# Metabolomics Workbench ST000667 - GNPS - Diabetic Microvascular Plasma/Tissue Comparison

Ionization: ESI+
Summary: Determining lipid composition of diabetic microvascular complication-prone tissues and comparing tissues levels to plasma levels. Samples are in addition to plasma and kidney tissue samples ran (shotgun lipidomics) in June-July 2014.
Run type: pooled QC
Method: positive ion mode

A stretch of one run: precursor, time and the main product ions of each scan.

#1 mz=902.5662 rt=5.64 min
{"mz": [339.2901, 625.5186, 885.5493],
 "rel": [3, 100, 15]}

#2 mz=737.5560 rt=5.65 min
{"mz": [135.0625, 146.9823, 184.0719, 341.0168, 343.0659, 344.0636, 400.9854, 401.9823, 463.9978, 475.0017, 476.0031, 477.0482, 478.0526, 540.0669, 551.0665, 552.0735, 554.4894, 556.0972, 563.0665, 564.0746, 596.4749, 629.1281, 630.1174, 642.1116, 678.4801, 737.5511],
 "rel": [1, 1, 1, 1, 1, 1, 2, 2, 2, 1, 4, 1, 1, 2, 2, 6, 18, 2, 2, 9, 2, 1, 2, 1, 24, 100]}

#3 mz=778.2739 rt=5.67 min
{"mz": [184.0728, 223.0634, 225.0602, 266.9992, 268.9958, 281.0506, 282.0506, 283.0491, 297.0821, 299.0714, 341.0175, 342.0170, 343.0164, 355.0697, 356.0705, 357.0676, 371.1005, 372.1017, 373.0982, 417.0346, 429.0858, 430.0880, 431.0858, 445.1182, 446.1194, 447.1158, 503.1062, 504.1072, 505.1048, 521.1356, 595.4688, 719.4600, 743.1926, 756.5515, 757.5565, 758.5618],
 "rel": [9, 23, 10, 15, 11, 45, 18, 26, 18, 21, 33, 17, 29, 99, 51, 93, 97, 54, 100, 8, 42, 27, 58, 40, 29, 74, 18, 17, 52, 20, 20, 21, 90, 9, 15, 8]}

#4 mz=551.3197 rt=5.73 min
{"mz": [327.0760, 383.1382, 431.1756, 439.2054, 495.2711],
 "rel": [42, 52, 3, 100, 67]}

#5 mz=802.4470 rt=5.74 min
{"mz": [203.1426, 219.1738, 220.1769, 619.4684, 729.4634, 743.4615, 784.5251, 785.5281, 799.9735],
 "rel": [4, 100, 62, 4, 6, 5, 3, 34, 2]}

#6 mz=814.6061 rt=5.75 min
{"mz": [184.0731, 756.5522, 814.6028],
 "rel": [13, 100, 18]}

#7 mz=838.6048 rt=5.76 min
{"mz": [184.0730, 780.5513, 838.6056],
 "rel": [12, 100, 15]}

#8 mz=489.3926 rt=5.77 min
{"mz": [131.0843, 132.0465, 137.0943, 149.0953, 159.1153, 165.0970, 165.1055, 173.1351, 177.0903, 195.0410, 205.1275, 233.1581, 237.0827, 247.1728, 289.2073, 303.2284, 331.2758, 345.2796, 383.3658, 401.3694, 429.3748, 429.4096],
 "rel": [7, 3, 9, 7, 5, 15, 3, 3, 23, 3, 3, 4, 11, 8, 7, 5, 4, 5, 6, 8, 100, 8]}

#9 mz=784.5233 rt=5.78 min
{"mz": [124.9977, 184.0720, 185.0775, 186.0760, 187.0791, 219.1731, 341.3004, 542.4952, 566.3649, 625.5212, 666.4879, 756.5686, 766.5511],
 "rel": [4, 94, 35, 29, 7, 100, 4, 15, 4, 7, 6, 3, 6]}

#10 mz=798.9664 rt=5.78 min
{"mz": [184.0736, 185.0733, 203.1454, 740.5529, 756.5378, 756.5649, 780.5206, 780.5678, 781.5632, 782.5359, 782.5585],
 "rel": [100, 3, 6, 73, 17, 17, 6, 70, 83, 6, 43]}

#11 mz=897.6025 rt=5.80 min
{"mz": [184.0726, 703.5740, 897.6022],
 "rel": [20, 100, 18]}

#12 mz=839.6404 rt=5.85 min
{"mz": [184.0732, 780.5533, 781.5554],
 "rel": [12, 7, 100]}

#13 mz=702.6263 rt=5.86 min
{"mz": [125.0030, 184.0726, 223.0625, 267.0002, 341.0092, 341.0248, 355.0740, 371.1040, 445.1370, 685.5581],
 "rel": [5, 100, 4, 11, 23, 7, 35, 26, 10, 18]}

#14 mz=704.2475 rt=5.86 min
{"mz": [86.0985, 125.0005, 184.0739, 185.0768, 685.5643],
 "rel": [3, 5, 100, 7, 3]}

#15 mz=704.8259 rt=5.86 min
{"mz": [86.0985, 125.0007, 184.0739, 184.9627, 185.0765, 686.5677, 702.3195],
 "rel": [3, 8, 100, 3, 43, 14, 8]}

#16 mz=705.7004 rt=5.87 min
{"mz": [125.0003, 184.0739, 185.0768, 186.0781, 687.5696, 703.3156],
 "rel": [4, 100, 44, 19, 6, 3]}

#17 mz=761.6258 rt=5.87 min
{"mz": [184.0737, 703.5738, 761.6238],
 "rel": [28, 100, 12]}

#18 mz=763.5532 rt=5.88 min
{"mz": [184.0727, 185.0787, 186.0784, 473.7836, 490.0540, 502.3313, 503.3297, 542.4940, 580.5066, 600.4989, 622.4892, 703.5710, 704.5745, 705.5823, 725.5568, 733.5347, 744.5457, 763.5461],
 "rel": [48, 7, 2, 6, 3, 5, 3, 5, 2, 4, 11, 52, 21, 100, 10, 7, 6, 62]}

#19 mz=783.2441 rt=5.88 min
{"mz": [86.0981, 125.0006, 184.0739, 185.0766, 781.0610],
 "rel": [3, 5, 100, 7, 3]}

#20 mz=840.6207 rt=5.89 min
{"mz": [184.0739, 782.5677, 840.6212],
 "rel": [12, 100, 13]}

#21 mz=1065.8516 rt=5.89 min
{"mz": [184.0734, 284.3369, 666.4885, 703.5748, 704.5551, 725.5249, 725.5610, 782.5247, 782.5697, 1005.5497, 1005.6414, 1065.8446],
 "rel": [22, 2, 11, 100, 6, 4, 67, 3, 28, 2, 3, 44]}

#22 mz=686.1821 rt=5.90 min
{"mz": [73.0487, 184.0724, 207.0313, 223.0660, 225.0409, 267.0021, 281.0496, 285.0175, 297.0818, 299.0618, 341.0220, 355.0682, 371.0998, 373.0819, 400.9879, 429.0878, 445.1147, 447.0950, 474.9938, 563.0662, 668.5417, 686.1849],
 "rel": [2, 4, 4, 10, 2, 11, 22, 2, 9, 7, 10, 88, 67, 3, 4, 16, 3, 3, 3, 2, 4, 100]}

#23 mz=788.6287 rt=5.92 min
{"mz": [184.0730, 502.3299, 599.5048, 605.5143, 647.5006, 728.5193, 729.5066, 730.5446, 730.5933, 770.6110, 776.5773, 777.5803, 782.5696, 783.5721, 786.0855, 788.6240],
 "rel": [19, 1, 2, 1, 28, 3, 1, 3, 2, 1, 2, 2, 3, 2, 1, 100]}

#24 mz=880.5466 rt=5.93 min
{"mz": [264.2691, 265.2717, 502.3263, 503.5050, 520.5077, 521.5107, 539.5176, 599.5072, 600.2977, 603.5332, 761.4464, 820.5162, 845.6173, 863.6272, 880.5357],
 "rel": [2, 1, 3, 1, 5, 11, 2, 1, 2, 48, 2, 6, 19, 29, 100]}

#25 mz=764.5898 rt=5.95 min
{"mz": [184.0725, 623.5002, 706.5366, 729.5924],
 "rel": [26, 17, 100, 2]}

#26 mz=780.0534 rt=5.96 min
{"mz": [125.0016, 146.9832, 184.0720, 185.0749, 463.2303, 568.5063, 574.4869, 595.4670, 595.4875, 596.4742, 597.4908, 645.5032, 719.4738, 720.4659, 720.5159, 721.4576, 721.4811, 725.5869, 729.5801, 730.6030, 751.5663, 752.5708, 753.5753, 754.5143, 754.5444, 754.5674, 755.5396, 756.5294, 756.5520, 757.5696, 758.5423, 759.5815, 761.5984, 776.5740, 778.5176, 780.0578],
 "rel": [4, 4, 100, 4, 3, 3, 18, 6, 4, 64, 4, 4, 3, 70, 4, 4, 5, 3, 7, 8, 5, 11, 11, 7, 9, 7, 7, 3, 7, 9, 5, 4, 3, 5, 5, 4]}

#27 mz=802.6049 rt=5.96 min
{"mz": [184.0726, 219.1737, 220.1775, 619.4694, 743.4623, 744.5533, 802.5989],
 "rel": [14, 9, 4, 3, 4, 100, 21]}

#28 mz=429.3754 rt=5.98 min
{"mz": [95.0905, 116.9664, 137.0918, 149.0977, 163.1123, 163.1288, 165.0925, 191.1084, 195.0271, 205.1184, 205.1456, 219.1445, 233.1525, 289.2133, 329.0064, 371.0561, 371.0753, 401.3243, 401.3441, 429.3717],
 "rel": [2, 2, 11, 5, 7, 3, 30, 6, 8, 2, 5, 9, 2, 1, 2, 8, 1, 3, 3, 100]}

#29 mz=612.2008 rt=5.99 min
{"mz": [73.0470, 207.0359, 209.0421, 221.0845, 223.0639, 265.0169, 266.9988, 281.0502, 281.0844, 285.0092, 297.0837, 299.0764, 341.0128, 355.0696, 357.0855, 371.0963, 371.1154, 429.0927, 503.0938, 503.1200, 612.1934],
 "rel": [4, 14, 9, 5, 23, 3, 21, 72, 5, 5, 8, 11, 15, 100, 6, 8, 11, 43, 9, 12, 79]}

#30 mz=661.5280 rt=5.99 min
{"mz": [264.2679, 280.2674, 502.4978, 520.5052, 600.4712, 643.5186, 661.5292],
 "rel": [12, 7, 37, 100, 8, 14, 71]}

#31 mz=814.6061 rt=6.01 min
{"mz": [184.0723, 673.5120, 754.5297, 756.5524, 796.6188],
 "rel": [19, 2, 6, 100, 2]}

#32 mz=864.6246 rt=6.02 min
{"mz": [184.0731, 806.5690, 864.6221],
 "rel": [11, 100, 16]}

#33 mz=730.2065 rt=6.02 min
{"mz": [124.9997, 184.0741, 185.0771, 711.5776],
 "rel": [3, 100, 2, 3]}

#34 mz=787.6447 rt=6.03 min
{"mz": [184.0732, 727.5720, 728.4760, 729.5891, 752.2321, 787.6339],
 "rel": [25, 6, 2, 100, 11, 8]}

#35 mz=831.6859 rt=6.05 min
{"mz": [146.9809, 184.0735, 626.5206, 646.4918, 647.4957, 648.4980, 732.5494, 771.4875, 772.4904, 773.5688, 829.5546, 831.6893],
 "rel": [4, 19, 9, 11, 24, 77, 5, 15, 100, 6, 5, 41]}

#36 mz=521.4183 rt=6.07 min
{"mz": [121.0327, 135.0503, 163.0380, 181.0491, 183.0613, 195.0362, 199.0605, 415.3281, 427.3658, 433.3295, 445.3719, 465.3560, 489.3904, 521.4180],
 "rel": [5, 3, 4, 37, 4, 5, 6, 7, 3, 58, 3, 100, 3, 31]}

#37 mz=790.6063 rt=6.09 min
{"mz": [184.0734, 369.3512, 404.3884, 649.5211, 732.5529],
 "rel": [19, 24, 7, 4, 100]}

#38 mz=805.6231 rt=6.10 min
{"mz": [184.0739, 478.3270, 600.4968, 621.4816, 621.5134, 622.4870, 645.4849, 745.4663, 745.4952, 746.4819, 769.4789, 770.5822, 782.5735, 783.5549, 787.6086, 803.0582, 805.6189],
 "rel": [41, 1, 1, 2, 2, 10, 1, 1, 2, 11, 2, 1, 9, 1, 1, 1, 100]}

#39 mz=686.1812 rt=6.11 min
{"mz": [207.0328, 223.0639, 266.9994, 268.9792, 281.0517, 285.0092, 297.0835, 299.0619, 341.0196, 355.0707, 371.1021, 373.0811, 429.0882, 669.1563, 686.1827],
 "rel": [3, 10, 13, 2, 19, 4, 8, 4, 3, 100, 81, 5, 8, 3, 55]}

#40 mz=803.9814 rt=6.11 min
{"mz": [184.0733, 185.0753, 186.0801, 220.1763, 281.0666, 355.0587, 429.0930, 484.3781, 621.4789, 654.4603, 745.4820, 745.5542, 782.5710, 782.6060, 783.5731, 784.5685, 784.5916, 801.0123],
 "rel": [100, 16, 5, 5, 3, 9, 3, 3, 2, 5, 2, 13, 72, 4, 87, 6, 5, 3]}
